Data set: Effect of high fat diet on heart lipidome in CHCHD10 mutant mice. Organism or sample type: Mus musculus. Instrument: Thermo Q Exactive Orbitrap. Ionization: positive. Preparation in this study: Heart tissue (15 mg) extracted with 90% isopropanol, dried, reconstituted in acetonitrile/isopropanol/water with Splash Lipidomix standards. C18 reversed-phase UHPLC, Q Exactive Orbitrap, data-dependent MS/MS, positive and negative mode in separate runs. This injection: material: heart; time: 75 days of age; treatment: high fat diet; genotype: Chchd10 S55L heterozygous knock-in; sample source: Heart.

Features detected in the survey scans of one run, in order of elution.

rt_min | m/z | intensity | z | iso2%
6.41 | 472.4007 | 5.0e5 | - | -
6.41 | 874.7833 | 4.8e5 | - | -
6.41 | 621.3317 | 4.0e5 | - | -
6.41 | 900.7984 | 3.1e5 | - | -
6.41 | 514.2297 | 3.0e5 | - | -
6.41 | 790.5870 | 2.9e5 | - | -
6.43 | 686.5035 | 7.0e5 | 1 | -
6.43 | 542.3214 | 3.5e5 | 1 | -
6.43 | 372.2891 | 3.3e5 | - | -
6.45 | 392.3127 | 9.4e5 | 1 | -
6.45 | 962.6182 | 8.4e5 | 1 | -
6.45 | 415.3883 | 7.3e5 | 1 | -
6.45 | 984.6004 | 4.0e5 | 1 | -
6.47 | 564.3652 | 2.0e6 | 1 | -
6.47 | 940.6362 | 1.6e6 | 1 | 14
6.47 | 408.2864 | 7.8e5 | 1 | -
6.47 | 756.5455 | 4.5e5 | 1 | -
6.49 | 540.3653 | 2.4e6 | 1 | 5
6.49 | 538.3492 | 2.1e6 | 1 | -
6.49 | 531.3150 | 1.4e6 | 1 | -
6.49 | 478.3883 | 7.2e5 | 1 | -
6.49 | 1037.7243 | 6.6e5 | 1 | -
6.49 | 1017.6522 | 4.7e5 | 1 | -
6.49 | 666.4322 | 4.1e5 | 1 | -
6.49 | 562.3474 | 3.8e5 | 1 | -
6.49 | 955.5736 | 2.8e5 | 1 | -
6.51 | 486.3453 | 5.5e6 | - | -
6.51 | 973.6955 | 5.3e6 | 1 | 17
6.51 | 525.3078 | 3.6e6 | - | -
6.51 | 336.3253 | 2.3e6 | 1 | -
6.51 | 995.6774 | 2.1e6 | 1 | 20
6.51 | 469.3411 | 1.8e6 | 1 | -
6.51 | 1008.6974 | 1.5e6 | 1 | 18
6.51 | 346.3325 | 1.4e6 | 1 | -
6.51 | 1030.6798 | 1.3e6 | 1 | 16
6.51 | 642.4775 | 8.7e5 | 1 | -
6.51 | 1001.6528 | 8.4e5 | 1 | 33
6.51 | 1023.6357 | 7.4e5 | 1 | 32
6.51 | 376.3178 | 7.3e5 | 1 | -
6.51 | 933.5915 | 6.8e5 | 1 | 20
6.51 | 508.3262 | 6.7e5 | - | -
6.51 | 972.6892 | 5.7e5 | - | -
6.51 | 498.4153 | 5.4e5 | 1 | -
6.51 | 1015.7416 | 5.0e5 | 1 | -
6.51 | 1004.6021 | 4.2e5 | 1 | -
6.51 | 319.2989 | 4.1e5 | 1 | -
6.51 | 746.5613 | 3.7e5 | 1 | -
6.51 | 392.2912 | 3.6e5 | - | -
6.51 | 1034.7140 | 2.9e5 | - | -
6.51 | 354.3361 | 2.8e5 | - | -
6.51 | 994.6729 | 2.7e5 | - | -
6.53 | 988.6326 | 3.0e6 | 1 | 17
6.53 | 518.2645 | 2.6e6 | 1 | 9
6.53 | 981.5867 | 1.3e6 | 1 | 20
6.53 | 339.2887 | 1.2e6 | 1 | -
6.53 | 468.3887 | 1.1e6 | 1 | -
6.53 | 586.3261 | 1.0e6 | 1 | -
6.53 | 1010.6147 | 8.2e5 | 1 | -
6.53 | 810.5988 | 5.6e5 | - | -
6.53 | 506.3235 | 5.6e5 | 1 | -
6.53 | 788.6117 | 5.3e5 | - | -
6.53 | 965.6448 | 5.1e5 | - | -
6.53 | 532.3362 | 3.3e5 | - | -
6.53 | 536.2275 | 2.7e5 | - | -
6.55 | 959.6064 | 4.0e6 | 1 | 19
6.55 | 462.2970 | 1.6e6 | 1 | -
6.55 | 524.2716 | 1.1e6 | - | -
6.55 | 712.5186 | 5.8e5 | 1 | -
6.55 | 1003.5701 | 5.1e5 | - | -
6.55 | 598.4878 | 3.0e5 | - | -
6.57 | 981.6296 | 4.3e5 | - | -
6.57 | 702.5346 | 3.7e5 | 1 | -
6.57 | 960.6494 | 2.7e5 | - | -
6.59 | 502.3255 | 4.8e6 | 1 | 5
6.59 | 1080.6335 | 2.2e6 | 1 | 19
6.59 | 1102.6140 | 2.0e6 | 1 | 21
6.59 | 518.3000 | 1.7e6 | 1 | -
6.59 | 1087.6777 | 1.5e6 | 1 | 14
6.59 | 1109.6603 | 1.1e6 | 1 | 26
6.59 | 510.4356 | 4.5e5 | 1 | -
6.59 | 1131.6417 | 3.4e5 | 1 | -
6.59 | 554.4614 | 3.2e5 | - | -
6.59 | 466.4097 | 3.1e5 | - | -
6.59 | 312.3618 | 3.0e5 | - | -
6.59 | 1001.6952 | 2.9e5 | - | -
6.59 | 574.3854 | 2.9e5 | 1 | -
6.60 | 341.3042 | 3.9e6 | 1 | 3
6.60 | 639.2879 | 1.0e6 | 1 | 14
6.60 | 565.3126 | 9.8e5 | 1 | 6
6.60 | 536.3703 | 9.3e5 | 1 | -
6.60 | 598.4513 | 8.2e5 | 1 | -
6.60 | 388.3415 | 8.0e5 | 1 | -
6.60 | 1124.5951 | 5.5e5 | 1 | -
6.60 | 618.3602 | 4.0e5 | 1 | -
6.60 | 661.2702 | 3.2e5 | 1 | -
6.60 | 543.4142 | 2.8e5 | 1 | -
6.62 | 645.2976 | 1.6e6 | 1 | 7
6.62 | 714.4673 | 6.9e5 | 1 | -
6.62 | 646.3911 | 4.6e5 | 1 | -
6.62 | 600.3493 | 4.1e5 | - | -
6.64 | 668.4929 | 7.1e5 | 1 | -
6.64 | 424.3625 | 6.9e5 | 1 | -
6.64 | 826.5871 | 5.4e5 | 1 | -
6.66 | 681.3416 | 3.4e6 | - | -
6.66 | 695.3572 | 1.1e6 | - | -
6.66 | 768.3732 | 8.3e5 | 1 | -
6.66 | 824.3880 | 4.1e5 | 1 | -
6.66 | 407.3361 | 2.9e5 | - | -
6.66 | 348.2890 | 2.7e5 | - | -
6.68 | 724.4087 | 5.1e6 | 1 | 11
6.68 | 526.3133 | 3.5e6 | 1 | 4
6.68 | 352.3203 | 2.7e6 | 1 | -
6.68 | 696.3797 | 2.1e6 | - | -
6.68 | 700.3126 | 2.1e6 | 1 | 11
6.68 | 710.3929 | 1.9e6 | 1 | 9
6.68 | 792.4098 | 6.2e5 | 1 | -
6.68 | 658.5089 | 6.0e5 | 1 | -
6.68 | 581.2416 | 5.1e5 | 1 | -
6.68 | 678.3310 | 4.4e5 | 1 | -
6.68 | 878.5803 | 4.1e5 | 1 | -
6.70 | 548.2947 | 7.1e5 | 1 | -
6.70 | 335.2938 | 5.4e5 | - | -
6.70 | 374.3023 | 4.8e5 | 1 | -
6.70 | 680.3470 | 4.3e5 | - | -
6.72 | 782.5616 | 7.8e5 | 1 | 11
6.72 | 554.4255 | 4.9e5 | 1 | -
6.74 | 506.3602 | 6.2e6 | 1 | 4
6.74 | 358.3673 | 3.5e6 | 1 | 3
6.74 | 392.2820 | 4.0e5 | 1 | -
6.74 | 525.2761 | 2.7e5 | - | -
6.76 | 506.3241 | 1.2e6 | 1 | -
6.76 | 504.3416 | 7.7e5 | 1 | -
6.76 | 623.3481 | 6.8e5 | 1 | -
6.76 | 614.4832 | 6.4e5 | 1 | -
6.76 | 624.4677 | 6.4e5 | 1 | -
6.76 | 548.3115 | 6.1e5 | - | -
6.76 | 509.3025 | 5.2e5 | 1 | -
6.76 | 425.2656 | 5.2e5 | 1 | -
6.76 | 441.2397 | 5.1e5 | 1 | -
6.76 | 504.4044 | 3.5e5 | 1 | -
6.76 | 487.3200 | 3.3e5 | 1 | -
6.76 | 528.3048 | 3.2e5 | 1 | -
6.76 | 528.3407 | 3.1e5 | 1 | -
6.78 | 532.3368 | 2.4e6 | 1 | 6
6.78 | 324.2893 | 1.5e6 | 1 | -
6.78 | 380.3365 | 3.2e5 | - | -
6.80 | 574.3862 | 3.5e5 | 1 | -
6.82 | 738.5353 | 8.8e5 | 1 | 13
6.82 | 581.3589 | 4.8e5 | 1 | -
6.84 | 510.3975 | 3.4e5 | 1 | -
6.88 | 536.3707 | 1.7e6 | 1 | 5
6.88 | 530.3584 | 7.4e5 | 1 | -
6.88 | 570.4570 | 7.2e5 | 1 | -
6.88 | 919.5513 | 4.8e5 | 1 | -
6.88 | 580.4415 | 4.3e5 | 1 | -
6.90 | 460.2793 | 6.5e6 | 1 | 3
6.90 | 430.3893 | 4.6e6 | 1 | 5
6.90 | 482.2615 | 1.8e6 | 1 | 4
6.90 | 875.5877 | 1.3e6 | 1 | 12
6.90 | 513.3185 | 1.1e6 | 1 | -
6.90 | 650.4386 | 9.7e5 | 1 | 10
6.90 | 476.2538 | 9.5e5 | 1 | -
6.90 | 495.3080 | 9.0e5 | 1 | -
6.90 | 535.3000 | 8.7e5 | 1 | 5
6.90 | 897.5697 | 8.5e5 | 1 | 14
6.90 | 498.2355 | 3.9e5 | 1 | -
6.90 | 477.2969 | 3.8e5 | 1 | -
6.90 | 522.2502 | 2.8e5 | 1 | -
6.90 | 544.2321 | 2.7e5 | 1 | -
6.92 | 694.5096 | 1.1e6 | 1 | 14
6.94 | 369.3836 | 3.2e5 | 1 | -
6.96 | 370.3678 | 6.7e5 | 1 | -
7.00 | 478.3888 | 1.2e6 | 1 | 5
7.00 | 535.3176 | 4.3e5 | 1 | -
7.02 | 440.3729 | 8.6e5 | 1 | -
7.02 | 526.4309 | 7.6e5 | 1 | 6
7.02 | 490.2898 | 5.4e5 | 1 | -
7.04 | 468.3079 | 2.3e6 | 1 | 4
7.04 | 508.2772 | 1.3e6 | 1 | 4
7.04 | 650.4830 | 1.1e6 | 1 | 10
7.04 | 502.2688 | 4.7e5 | 1 | -
7.04 | 440.3144 | 3.7e5 | 1 | -
7.06 | 486.2950 | 3.8e6 | 1 | 4
7.06 | 786.5996 | 9.5e5 | 1 | -
7.06 | 760.5783 | 4.6e5 | 1 | -
7.06 | 927.6189 | 3.6e5 | 1 | 21
7.06 | 949.6010 | 3.1e5 | - | -
7.08 | 466.3886 | 5.4e5 | 1 | -
7.10 | 420.3314 | 5.8e5 | 1 | -
7.14 | 562.3263 | 8.1e5 | 1 | 10
7.14 | 810.6010 | 3.5e5 | - | -
7.14 | 788.6139 | 3.5e5 | - | -
7.16 | 546.3527 | 3.4e6 | 1 | 3
7.16 | 482.4064 | 8.3e5 | 1 | -
7.16 | 606.4572 | 8.2e5 | 1 | 8
7.16 | 716.5513 | 4.1e5 | 1 | -
7.20 | 466.3307 | 3.7e5 | 1 | -
7.20 | 960.6828 | 3.6e5 | 1 | 17
7.20 | 489.3580 | 3.1e5 | 2 | -
7.20 | 561.3334 | 3.0e5 | - | -
7.22 | 511.3179 | 3.5e5 | 1 | -
7.22 | 751.5354 | 2.8e5 | 1 | -
7.24 | 550.3866 | 1.5e6 | 1 | 7
7.24 | 270.3153 | 1.1e6 | 1 | -
7.24 | 563.2652 | 2.8e5 | 1 | -
7.26 | 494.3605 | 3.4e5 | 1 | -
7.28 | 916.6562 | 9.3e5 | 1 | 19
7.28 | 562.4314 | 4.9e5 | 1 | 6
7.28 | 672.5252 | 4.4e5 | 1 | 11
7.30 | 472.3993 | 4.5e6 | 1 | 5
7.30 | 438.3785 | 5.4e5 | 1 | -
7.30 | 326.3778 | 4.8e5 | 1 | -
7.30 | 377.2659 | 3.5e5 | 1 | -
7.30 | 393.2972 | 2.7e5 | - | -
7.32 | 587.3486 | 3.1e5 | 1 | -
7.36 | 498.4145 | 5.6e6 | 1 | 6
7.36 | 608.3915 | 3.0e5 | - | -
7.38 | 631.3290 | 1.4e6 | - | -
7.38 | 554.1758 | 9.7e5 | 1 | -
7.38 | 622.4076 | 6.3e5 | - | -
7.40 | 872.6286 | 3.1e6 | 1 | 15
7.40 | 614.3404 | 1.8e6 | 1 | -
7.40 | 371.1004 | 8.8e5 | - | -
7.40 | 628.4967 | 6.4e5 | - | -
7.42 | 1154.6905 | 1.1e6 | - | -
7.42 | 1113.2063 | 8.9e5 | - | -
7.44 | 1066.7068 | 2.1e6 | - | -
7.46 | 1074.1914 | 4.1e6 | 2 | -
7.46 | 507.3628 | 2.1e6 | - | -
7.46 | 1112.7047 | 1.5e6 | - | -
7.46 | 608.3234 | 1.3e6 | - | -
7.46 | 552.3281 | 1.0e6 | - | -
7.46 | 261.9304 | 4.8e5 | - | -
7.48 | 482.3238 | 6.2e6 | 1 | -
7.48 | 808.0324 | 4.9e6 | 2 | -
7.48 | 1058.7214 | 2.3e6 | 2 | -
7.48 | 543.8450 | 1.7e6 | - | -
7.48 | 341.3041 | 1.5e6 | - | -
7.48 | 1077.6980 | 1.4e6 | - | -
7.48 | 1091.6965 | 9.7e5 | - | -
7.48 | 1119.1990 | 9.6e5 | - | -
7.48 | 1137.7037 | 4.3e5 | - | -
7.50 | 1070.2160 | 6.4e6 | 1 | -
7.50 | 1005.6848 | 2.4e6 | 1 | -
7.50 | 805.0253 | 2.4e6 | 2 | -
7.50 | 1100.6434 | 2.2e6 | - | -
7.50 | 1067.2078 | 2.0e6 | 2 | -
7.50 | 812.5093 | 1.6e6 | 2 | -
7.50 | 543.3415 | 1.4e6 | - | -
7.50 | 552.8311 | 1.2e6 | - | -
7.50 | 374.3619 | 1.1e6 | - | -
7.52 | 1073.7488 | 2.2e6 | 1 | -
7.52 | 524.2943 | 2.0e6 | - | -
7.52 | 758.5605 | 1.2e6 | - | -
7.52 | 614.3639 | 1.1e6 | - | -
7.52 | 1112.2025 | 1.1e6 | - | -
7.52 | 1167.6898 | 9.4e5 | - | -
7.52 | 551.3299 | 7.7e5 | - | -
7.52 | 1027.6675 | 6.6e5 | - | -
7.54 | 506.3594 | 6.0e6 | - | -
7.56 | 614.3402 | 2.1e6 | 1 | -
7.56 | 679.4749 | 1.1e6 | 1 | -
7.56 | 584.4739 | 8.5e5 | 1 | -
7.56 | 1155.6951 | 8.2e5 | - | -
7.56 | 1095.7306 | 5.6e5 | - | -
7.56 | 487.2779 | 4.3e5 | - | -
7.56 | 420.3313 | 3.8e5 | - | -
7.58 | 572.3672 | 1.1e6 | - | -
7.58 | 809.5768 | 4.9e5 | - | -
7.58 | 529.3965 | 4.0e5 | - | -
7.58 | 623.2878 | 3.6e5 | - | -
7.58 | 523.3583 | 3.3e5 | - | -
7.60 | 631.3292 | 1.8e6 | - | -
7.60 | 666.3096 | 9.9e5 | - | -
7.60 | 649.3637 | 9.7e5 | - | -
7.60 | 622.4087 | 3.9e5 | - | -
7.60 | 626.2953 | 3.4e5 | - | -
7.60 | 428.3730 | 3.1e5 | - | -
7.60 | 733.4355 | 3.1e5 | - | -
7.60 | 588.3419 | 3.0e5 | - | -
7.60 | 644.3262 | 3.0e5 | - | -
7.62 | 682.3275 | 3.1e5 | - | -
7.62 | 557.4103 | 2.8e5 | 2 | -
7.63 | 714.5343 | 1.3e6 | - | -
7.63 | 452.3125 | 8.8e5 | - | -
7.63 | 872.6281 | 3.8e5 | 1 | -
7.65 | 300.2892 | 1.3e6 | 1 | -
7.67 | 442.3883 | 5.0e5 | 1 | -
7.69 | 563.3485 | 5.7e5 | 1 | -
7.69 | 541.3655 | 5.6e5 | 1 | -
7.69 | 376.3181 | 3.7e5 | 1 | -
7.69 | 810.0784 | 2.7e5 | - | -
7.71 | 1049.6493 | 7.8e5 | - | -
7.71 | 540.4456 | 7.4e5 | 1 | -
7.71 | 532.3368 | 4.4e5 | - | -
7.71 | 411.3031 | 3.7e5 | 1 | -
7.71 | 594.2741 | 3.0e5 | - | -
7.73 | 314.3410 | 6.5e6 | 1 | 3
7.73 | 1027.6677 | 4.8e6 | 1 | 17
7.73 | 694.4635 | 7.3e5 | 1 | -
7.73 | 1043.6409 | 4.9e5 | 1 | -
7.73 | 733.4370 | 2.8e5 | - | -
7.75 | 670.5091 | 1.5e6 | 1 | 12
7.75 | 510.3548 | 1.4e6 | 1 | -
7.75 | 522.3561 | 6.3e5 | - | -
7.77 | 986.1223 | 1.2e6 | - | -
7.77 | 354.3359 | 1.1e6 | 1 | -
7.77 | 993.6036 | 5.1e5 | 2 | -
7.77 | 996.6107 | 4.9e5 | 2 | -
7.77 | 569.4279 | 4.6e5 | - | -
7.77 | 940.1942 | 4.2e5 | - | -
7.77 | 497.3427 | 3.7e5 | - | -
7.77 | 761.4788 | 3.3e5 | - | -
7.77 | 991.0998 | 2.9e5 | 2 | -
7.79 | 341.3043 | 6.4e6 | 1 | 3
7.79 | 1001.5905 | 1.9e6 | 1 | 31
7.79 | 583.4436 | 7.2e5 | 1 | -
7.79 | 741.9538 | 5.4e5 | 2 | -
7.79 | 786.6006 | 5.2e5 | 1 | -
7.79 | 421.2705 | 5.0e5 | 1 | -
7.79 | 1019.5564 | 4.7e5 | 1 | 60
7.79 | 982.6123 | 4.7e5 | 2 | -
7.79 | 1002.0901 | 3.4e5 | - | -
7.79 | 838.5967 | 3.1e5 | 1 | -
7.81 | 336.3253 | 6.7e5 | 1 | -
7.81 | 310.3092 | 6.5e5 | - | -
7.81 | 566.2751 | 6.5e5 | - | -
7.81 | 461.2626 | 3.0e5 | - | -
7.83 | 566.3806 | 1.6e6 | 1 | -
7.83 | 576.4004 | 5.1e5 | 1 | -
7.83 | 1016.5485 | 5.0e5 | 1 | 39
7.83 | 501.2968 | 4.2e5 | 2 | -
7.83 | 438.3781 | 2.9e5 | - | -
7.83 | 987.1229 | 2.9e5 | - | -
7.85 | 1023.5726 | 8.2e5 | 1 | 23
7.85 | 989.6562 | 4.5e5 | 1 | -
7.85 | 998.6964 | 4.4e5 | 1 | -
7.85 | 1004.5947 | 4.0e5 | 2 | -
7.85 | 1008.1024 | 3.4e5 | - | -
7.85 | 1039.5382 | 3.0e5 | 1 | 88
7.87 | 1007.6029 | 2.6e6 | 1 | 15
7.87 | 508.3389 | 1.7e6 | 1 | -
7.87 | 326.3047 | 1.7e6 | 1 | -
7.87 | 588.2580 | 3.6e5 | 1 | -
7.87 | 839.0997 | 3.3e5 | - | -
7.87 | 340.3932 | 3.0e5 | 1 | -
7.89 | 526.2871 | 3.3e6 | 1 | 5
7.89 | 548.3580 | 1.3e6 | 1 | -
7.89 | 496.4200 | 7.1e5 | 1 | -
7.89 | 1029.5861 | 7.0e5 | 1 | -
7.89 | 542.2609 | 5.9e5 | 1 | -
7.89 | 1049.6491 | 3.1e5 | 1 | -
7.91 | 626.4828 | 1.6e6 | 1 | 7
7.93 | 373.2109 | 5.6e5 | 1 | -
7.93 | 772.5773 | 4.4e5 | 1 | -
7.93 | 560.3675 | 4.1e5 | 1 | -
7.93 | 664.4536 | 3.5e5 | 1 | -
7.93 | 611.2655 | 3.1e5 | 1 | -
7.95 | 538.3862 | 1.6e6 | 1 | -
7.95 | 810.5993 | 2.9e5 | 1 | -
7.97 | 954.6715 | 6.7e5 | 1 | 16
8.03 | 654.3317 | 3.0e5 | 1 | -
8.05 | 508.3761 | 3.0e6 | 1 | 5
8.07 | 651.3801 | 9.4e5 | 1 | 12
8.07 | 728.5517 | 5.5e5 | 1 | -
8.07 | 481.4081 | 3.6e5 | - | -
8.07 | 673.3619 | 3.3e5 | 1 | -
8.09 | 454.3887 | 1.8e6 | 1 | 6
8.09 | 582.4574 | 8.7e5 | 1 | -
8.09 | 452.3943 | 4.8e5 | 1 | -
8.13 | 910.6457 | 8.0e5 | 1 | 16
8.13 | 609.3911 | 5.4e5 | 1 | 7
8.15 | 642.5149 | 3.2e5 | 1 | -
8.21 | 537.3332 | 9.4e5 | 1 | 4
8.21 | 684.5252 | 7.9e5 | 1 | -
8.21 | 515.3515 | 4.3e5 | 1 | -
8.21 | 385.2879 | 3.0e5 | 1 | -
8.21 | 393.2973 | 2.9e5 | 1 | -
8.25 | 538.4296 | 6.7e5 | 1 | -
8.29 | 282.2788 | 1.1e6 | 1 | -
8.29 | 866.6192 | 8.5e5 | 1 | 21
8.31 | 510.3917 | 2.4e6 | 1 | 5
8.31 | 678.4698 | 1.8e6 | 1 | 9
8.31 | 431.3838 | 1.6e6 | 1 | 4
8.31 | 598.4883 | 3.1e5 | 1 | -
8.33 | 408.3079 | 2.0e6 | 1 | 3
8.33 | 560.3683 | 1.3e6 | 1 | 7
8.33 | 424.2818 | 7.1e5 | 1 | -
8.33 | 430.3636 | 5.6e5 | 1 | 10
8.33 | 444.3309 | 5.3e5 | 1 | -
8.33 | 532.3732 | 3.7e5 | 1 | -
8.33 | 270.2424 | 3.6e5 | - | -
8.35 | 907.3487 | 3.6e6 | 1 | 16
8.35 | 930.4248 | 3.5e6 | 1 | 20
8.35 | 563.3485 | 2.5e6 | 1 | 7
8.35 | 541.3666 | 1.5e6 | 1 | 3
8.35 | 923.3225 | 1.2e6 | 1 | 26
8.35 | 411.3033 | 8.4e5 | 1 | -
8.35 | 958.4562 | 4.9e5 | 1 | 28
8.35 | 929.4051 | 4.5e5 | - | -
